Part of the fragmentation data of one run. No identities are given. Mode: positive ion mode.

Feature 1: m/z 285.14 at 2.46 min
strong (>30%): 267.0840
medium (5-30%): 268.0773 239.0521 266.1893 241.0605 225.0666 257.0321 240.1109 248.9857 226.0679 221.0255 223.0331 152.9935
weak (<5%): 224.1070 213.2051

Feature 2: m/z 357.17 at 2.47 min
strong (>30%): 339.0770 254.1127
medium (5-30%): 340.1188 338.0939 311.1002 321.0832 286.1331 313.1053 225.1726 298.0966 297.1040 268.1409 295.2112 312.1321 255.1143 322.1400
weak (<5%): 310.3114 155.9927

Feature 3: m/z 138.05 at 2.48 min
strong (>30%): 119.8785 95.9818
medium (5-30%): 110.0082 120.9378 94.9479 97.0628 111.0468 71.9835 102.0352 129.0408 82.0537

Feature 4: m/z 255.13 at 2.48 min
strong (>30%): 237.0528
medium (5-30%): 195.0313 237.9907 209.0317 211.0899 236.0368 219.1015 194.1078 196.0361 227.0969 210.0378
weak (<5%): 191.1151

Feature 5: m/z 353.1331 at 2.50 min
strong (>30%): 335.1352
medium (5-30%): 336.1195 307.0390 334.2905 309.1131 317.0903 308.2761 291.0298 293.0905
weak (<5%): 292.1333 318.1438 310.1624

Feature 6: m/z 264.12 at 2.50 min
strong (>30%): 246.0864
medium (5-30%): 220.0378 246.9386 218.0490 201.9967 228.0937 203.9796 219.1773 206.0898 205.0677 222.1740 255.0806
weak (<5%): 160.1372 200.0839 192.1619 216.0334

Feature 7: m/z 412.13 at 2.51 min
strong (>30%): 394.0718
medium (5-30%): 395.0471 366.1588 376.1127 368.1080 349.9655 367.1963 393.0614 352.2038 348.0715
weak (<5%): 377.0484

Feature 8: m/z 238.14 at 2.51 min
strong (>30%): 220.1253
medium (5-30%): 146.9970 179.0220 192.0267 220.9626 178.0516 146.0910 180.0583 194.0487 210.1328 152.0108 202.1122
weak (<5%): 193.1237 137.9963 176.0694

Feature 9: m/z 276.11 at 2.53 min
strong (>30%): 258.0779
medium (5-30%): 231.9972 229.9966 258.9720 248.0815 240.0855 216.0490 214.0858 202.2188 212.0353 173.0608 266.8705 218.0863
weak (<5%): 231.0983 234.0671 190.0197 214.9749 191.0705

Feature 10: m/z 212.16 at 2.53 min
strong (>30%): 194.0835
medium (5-30%): 165.9508 195.0845 184.1644 153.0542 168.0094 170.0438 176.1064
weak (<5%): 154.1776 138.0545 149.9469

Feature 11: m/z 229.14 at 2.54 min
strong (>30%): 211.0293
medium (5-30%): 169.1024 183.0280 212.1505 168.0318 147.0220 129.0190 193.0415 201.1236 185.0604 155.0559 187.0455 184.1411
weak (<5%): 170.0257 141.0746

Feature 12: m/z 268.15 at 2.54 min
strong (>30%): 250.0629
medium (5-30%): 209.0633 222.0656 208.0569 251.0058 224.0680 232.0998 206.0690 240.0445 194.1809 181.0263 223.0636
weak (<5%): 226.1237

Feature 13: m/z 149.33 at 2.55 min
strong (>30%): 130.9480 120.8381
medium (5-30%): 131.9851 105.0790 103.0180 106.9937 106.1144
weak (<5%): 121.9823 91.9518

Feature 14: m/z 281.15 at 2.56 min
strong (>30%): 262.9935
medium (5-30%): 235.0873 237.0929 264.0280 236.0365 219.1514 245.0914 221.0230 262.1200
weak (<5%): 195.0287 220.0968 253.1409

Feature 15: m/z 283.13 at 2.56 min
strong (>30%): 265.1348
medium (5-30%): 264.1656 237.1075 266.0596 247.0463 239.0564 221.1285 223.1260 255.1203
weak (<5%): 238.0970 218.9178 222.1003

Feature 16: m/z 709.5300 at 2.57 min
strong (>30%): 691.1530 692.1344
medium (5-30%): 673.3002 665.2548 666.3931 615.2115 629.3763 650.1174 547.7173 700.5338 529.2247 457.2177 647.1293 465.2594 619.2000
weak (<5%): 646.2257 415.4680 341.0652

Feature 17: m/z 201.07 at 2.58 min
strong (>30%): 201.0694 185.9671
medium (5-30%): 183.0507 183.9877 167.9665 142.0359 155.0079 173.0277
weak (<5%): 128.9294

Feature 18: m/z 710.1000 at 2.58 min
strong (>30%): 692.0938 691.1791
medium (5-30%): 665.5226 693.1292 630.1947 647.0524 673.0824 580.3818 666.2576 674.1406 644.7243 590.2024 674.9353 687.8688 488.3117 602.1940 612.8179 520.3911

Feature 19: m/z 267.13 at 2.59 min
strong (>30%): 249.0957
medium (5-30%): 250.1360 221.0287 223.1349 207.0102 230.9307 239.0769 222.0837 205.0770
weak (<5%): 179.0291

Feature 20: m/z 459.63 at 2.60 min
strong (>30%): 442.1301 441.0171
medium (5-30%): 415.2510 423.0166 416.0870 424.1265 398.0895 443.0704 413.0484 414.1181 397.2066 379.1121 405.0392 431.1803 396.1383
weak (<5%): 406.1860 399.1222 395.1667

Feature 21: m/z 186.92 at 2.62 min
strong (>30%): 169.0022 168.0051
medium (5-30%): 177.9054 100.0385 172.1104 97.9433 151.0862 154.9886 86.8990 144.0123 126.0014 143.0668 145.8737 169.9854 127.0381 150.0981 128.0326 159.0602

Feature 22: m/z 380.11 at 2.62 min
strong (>30%): 362.1260
medium (5-30%): 362.9868 336.0591 334.0346 344.0565 318.1076 352.0984
weak (<5%): 290.1140 345.0652 320.1149 335.2000 317.0269

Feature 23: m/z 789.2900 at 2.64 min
strong (>30%): 770.9685
medium (5-30%): 745.2631 772.2993 728.1169 746.0341 753.3617 494.1388 371.8294 727.2622 356.7307 341.2252 333.1637 760.2175 397.0523 528.3391 769.2355 770.3993 594.0568

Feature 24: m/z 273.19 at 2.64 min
strong (>30%): 255.0202 172.0317 214.0447
medium (5-30%): 255.9613 227.1035 245.1293 229.1919 154.0208 213.0913 237.1048 196.0452
weak (<5%): 211.0292

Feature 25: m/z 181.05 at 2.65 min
strong (>30%): 134.9188 162.9801
medium (5-30%): 157.9908 116.9237 148.9657 164.0613 138.9039 153.0139 122.0052 138.0101 139.9437 162.0538 122.9134 135.8264
weak (<5%): 111.0287

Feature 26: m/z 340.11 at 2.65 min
strong (>30%): 322.0813
medium (5-30%): 323.0580 321.1599 294.0529 304.0780 296.1114 295.0173 280.0793 278.0226 276.1041 312.1403

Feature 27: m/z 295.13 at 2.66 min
strong (>30%): 277.0686
medium (5-30%): 277.9949 276.1140 251.0585 249.0630 259.0684 250.0598 233.0564 236.0770 234.1084 231.0383 234.9929 232.0347
weak (<5%): 267.0062 265.1319 260.0423

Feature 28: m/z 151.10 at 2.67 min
strong (>30%): 88.9035 132.9404
medium (5-30%): 106.9898 122.9740 108.9538

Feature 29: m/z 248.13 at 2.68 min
strong (>30%): 230.0724
medium (5-30%): 202.0580 230.9793 204.0809 220.0666 212.0926 187.9949 206.0530 186.1440 203.0800 205.1195 216.0900 184.1275 174.0746 239.2532
weak (<5%): 190.0134 225.9237

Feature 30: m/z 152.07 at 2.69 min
strong (>30%): 133.9014 109.9735 135.0077
medium (5-30%): 124.0173 89.9108 82.8932 88.9846 108.0109 111.0748 95.9793 109.0024 105.8615

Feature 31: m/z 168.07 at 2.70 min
strong (>30%): 125.9282 149.9968 150.9970
medium (5-30%): 140.0451 121.9929 109.9744 111.9741 123.8836 109.0298 138.0968
weak (<5%): 124.9824 98.0133

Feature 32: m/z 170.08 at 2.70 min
strong (>30%): 152.0495
medium (5-30%): 127.9730 152.9412 161.1640 123.9584 109.8908 110.8819 141.9451 111.9180 125.1399 125.9488 134.9711
weak (<5%): 69.9148

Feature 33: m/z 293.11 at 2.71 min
strong (>30%): 275.1035
medium (5-30%): 274.1185 276.0279 247.0878 249.0532 248.1068 231.0998 233.0145 265.0716 257.1145 232.2112 250.1630 234.0526 230.0933
weak (<5%): 206.0982 246.1186 193.9729

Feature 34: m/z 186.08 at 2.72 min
strong (>30%): 167.9904
medium (5-30%): 125.9878 139.9173 144.0607 158.0453 153.9963 142.0079 169.0242 150.1096
weak (<5%): 100.1000 130.0268

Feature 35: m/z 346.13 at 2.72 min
strong (>30%): 266.0728 328.1130
medium (5-30%): 329.0961 248.1041 302.1043 300.0530 310.0119 286.1592 284.1312 301.1519 311.0754
weak (<5%): 318.1220

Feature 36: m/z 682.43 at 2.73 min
strong (>30%): 664.0405 664.9952
medium (5-30%): 646.1754 638.1695 628.0133 638.6976 646.7679 576.1695 610.1870 620.4820 639.4055 405.2310 621.2577 601.9742
weak (<5%): 409.2599 661.3132 622.2746 564.6741

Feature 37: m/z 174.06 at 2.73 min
strong (>30%): 155.9871 145.9953
medium (5-30%): 131.9012 156.9572 142.0022 128.0736 113.9397 132.8369 113.0106 101.9433 124.9526 130.0573 129.1439 123.9908 126.0795
weak (<5%): 115.0007 159.1679 138.0328

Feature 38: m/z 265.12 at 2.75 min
strong (>30%): 247.0360 265.1172
medium (5-30%): 219.1080 248.0785 221.1608 205.0513 237.0287 203.0085 229.0395 121.9155 220.1363
weak (<5%): 206.0662

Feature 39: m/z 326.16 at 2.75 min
strong (>30%): 308.1258
medium (5-30%): 309.0922 282.0808 280.0854 290.0630 266.1089 194.0730 269.1366 264.1342 270.2527 281.0190
weak (<5%): 236.0835

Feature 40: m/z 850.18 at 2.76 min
strong (>30%): 831.2831 832.1734 769.8362 659.7064 819.5315 806.1611 733.1724 813.9866 398.1294
medium (5-30%): 760.0116 505.2549 833.2420 786.9223 581.8359 700.9667 302.0995 588.3435 434.9303

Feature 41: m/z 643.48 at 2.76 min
strong (>30%): 625.2572 626.1265
medium (5-30%): 607.0266 599.1279 624.6754 598.4351 597.0452 490.1025 623.5038 555.6567 520.7787 600.2313 589.0372 620.6008 352.3407 449.2730 359.1777 570.9535

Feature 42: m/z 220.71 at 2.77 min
strong (>30%): 203.0672 202.0923
medium (5-30%): 176.0169 175.0504 174.0281 176.9980 193.1099 160.0874 204.0636 192.0919 178.9991 161.0466 177.9266 162.1133 145.9976 211.0508 184.1300 164.1181

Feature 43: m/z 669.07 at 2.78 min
strong (>30%): 651.1091 650.1483
medium (5-30%): 624.1640 589.1447 625.1781 633.5797 659.2576 508.0328 660.1952 447.2247 588.2184 632.8168 606.1543 623.3364 480.2343 615.0991 570.2869 631.9827

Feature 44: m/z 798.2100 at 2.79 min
strong (>30%): 780.1880
medium (5-30%): 754.3177 679.7733 762.2488 313.0658 667.8087 442.9195 757.6227 442.3658 651.2477 775.6267 432.2818 643.1026 486.1531 542.2649 735.9141 526.0248 394.1112

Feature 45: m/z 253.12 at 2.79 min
strong (>30%): 235.1419
medium (5-30%): 234.1146 207.0089 208.9932 236.0668 192.1148 193.1106 166.0725 225.0899 194.1080 217.0692 180.0006 135.9761 191.1416 208.0879
weak (<5%): 189.0734 210.1356

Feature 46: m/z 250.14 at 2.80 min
strong (>30%): 232.0655 250.1375
medium (5-30%): 201.0336 222.0147 206.0070 233.0062 204.0160 189.9972 169.1131
weak (<5%): 214.1467 191.0732 205.0481

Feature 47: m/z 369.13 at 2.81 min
strong (>30%): 351.1071
medium (5-30%): 352.0211 333.0771 350.1311 322.9911 325.0891 324.2088 307.1000 308.0690
weak (<5%): 341.1192

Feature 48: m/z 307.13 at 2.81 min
strong (>30%): 289.0721 290.0652
medium (5-30%): 288.1486 263.0197 261.0484 262.0812 271.1108 245.1490 247.1161 279.1176 264.2641 244.2257 246.0364 260.0322 243.1533
weak (<5%): 278.2170 203.0537

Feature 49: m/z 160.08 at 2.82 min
strong (>30%): 141.9838 131.9773 114.0415
medium (5-30%): 127.9432 118.0114 142.8840 131.0936 98.0179 123.9356 87.9611 85.0661
weak (<5%): 116.0789 100.1049

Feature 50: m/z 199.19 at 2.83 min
strong (>30%): 181.0125
medium (5-30%): 163.2048 152.8907 182.0138 139.0427 157.8835 171.0084 154.0810 157.0723 125.0171 121.0725 99.9584
weak (<5%): 155.0425 138.0088 156.0137 139.9452 98.9622

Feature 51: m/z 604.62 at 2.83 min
strong (>30%): 587.1177 586.0610
medium (5-30%): 560.1504 568.0300 560.9491 568.9440 595.0028 588.0482 559.0083 595.7567 542.2332 521.8152 543.2563 529.0159
weak (<5%): 506.2553 417.1280 544.1758 524.0692

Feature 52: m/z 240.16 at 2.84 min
strong (>30%): 222.0457
medium (5-30%): 180.0569 223.0813 194.0082 195.0231 196.1037 212.0029 171.9735 204.0925 198.0896
weak (<5%): 162.0343

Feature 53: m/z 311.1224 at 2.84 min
strong (>30%): 293.0697
medium (5-30%): 265.0952 293.9718 267.1207 275.0392 249.2612

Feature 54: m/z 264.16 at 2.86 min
strong (>30%): 246.0849
medium (5-30%): 218.0587 220.0741 247.0341 162.0317 236.0419 228.1210 202.0696 204.0273 200.1657 190.0609 219.1134 192.0356 155.9707
weak (<5%): 144.1736 134.1393 206.0430 203.1832

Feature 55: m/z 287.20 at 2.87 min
strong (>30%): 269.1350
medium (5-30%): 251.1763 125.9903 270.0157 241.0058 143.0185 227.0640 212.0339 144.0500 243.0482 259.1725 124.9347
weak (<5%): 242.1574 108.1045

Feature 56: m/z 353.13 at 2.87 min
strong (>30%): 335.0898
medium (5-30%): 336.1811 307.0823 309.1081 317.1025 334.1882 308.1726
weak (<5%): 291.0713 292.1098 293.0204

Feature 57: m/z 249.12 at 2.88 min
strong (>30%): 231.0477 232.0083
medium (5-30%): 205.0037 204.0566 202.9595 221.0709 230.1507 188.9707 190.0691
weak (<5%): 206.2140 218.0900 164.0101

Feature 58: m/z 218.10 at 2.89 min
strong (>30%): 200.0358 185.9921 167.9711
medium (5-30%): 189.9695 172.0877 158.0971 126.0552 174.0701 127.9797 176.1658 159.1579 176.9264 182.0447 200.9192 137.9349 189.0619 208.9697 175.1902

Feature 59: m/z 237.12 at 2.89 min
strong (>30%): 219.0623
medium (5-30%): 190.9790 193.0285 209.1514 220.0141 195.0941 177.0233
weak (<5%): 201.0499

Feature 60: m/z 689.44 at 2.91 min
strong (>30%): 671.1661 645.1202 672.2241 653.2823
medium (5-30%): 654.0969 588.5516 636.0455 634.9581 325.0431 609.3831 646.1121 383.2228 680.1369 512.1371 643.0130 452.1485 435.2161 658.3165

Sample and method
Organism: Ircinia campana
Instrument: 7T LTQ FT Ultra, Thermo Fisher Scientific
Treatment: inhalant reef water
Material: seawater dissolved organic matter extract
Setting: near-shore hard bottom reef
Method: reverse phase LC, positive ESI, FT-ICR
Project: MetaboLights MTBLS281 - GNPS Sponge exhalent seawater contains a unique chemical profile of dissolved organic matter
